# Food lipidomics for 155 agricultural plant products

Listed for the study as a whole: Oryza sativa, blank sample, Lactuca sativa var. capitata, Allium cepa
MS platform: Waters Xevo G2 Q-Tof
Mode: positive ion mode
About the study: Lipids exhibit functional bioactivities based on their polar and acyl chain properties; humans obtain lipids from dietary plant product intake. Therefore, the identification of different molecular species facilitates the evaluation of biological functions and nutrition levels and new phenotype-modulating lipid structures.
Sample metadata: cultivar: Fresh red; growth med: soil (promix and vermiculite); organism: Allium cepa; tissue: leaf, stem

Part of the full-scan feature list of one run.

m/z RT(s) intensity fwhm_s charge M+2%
113.041 117 4.0e2 2 - -
283.205 117 2.8e2 3 - -
1013.054 117 8.6e2 1 2 -
600.421 117 4.9e2 3 - -
616.408 117 3.4e2 2 - -
187.128 117 2.9e2 2 - -
319.280 118 1.0e3 1 - -
267.000 118 5.8e2 4 - -
634.405 118 1.3e3 2 - -
673.421 118 4.6e2 1 - -
171.149 118 4.1e2 2 - -
1012.531 118 4.1e2 2 - -
854.534 118 3.5e2 6 - -
673.452 118 2.7e2 2 - -
149.022 118 7.1e2 5 - -
654.429 118 4.9e2 2 - -
298.215 119 1.0e3 2 - -
261.224 119 8.1e2 2 - -
170.123 119 3.8e2 2 - -
581.396 119 6.2e2 3 - -
635.413 119 6.1e2 2 - -
370.297 119 3.9e2 4 - -
243.212 119 3.3e2 3 - -
600.412 119 7.4e2 2 - -
181.123 119 4.6e2 7 - -
279.157 119 3.1e2 2 - -
346.327 119 1.1e3 1 - -
118.087 119 4.1e2 6 - -
321.214 119 3.2e2 2 - -
634.414 120 1.3e3 4 - -
275.259 120 1.3e3 3 1 -
617.422 120 1.1e3 3 - -
183.099 120 7.8e2 3 - -
583.414 120 6.5e2 3 - -
635.398 120 5.2e2 1 - -
309.227 120 3.8e2 2 - -
1350.414 120 3.7e2 1 - -
1013.064 120 5.7e2 2 - -
520.344 120 2.8e2 3 - -
584.436 120 2.6e2 2 - -
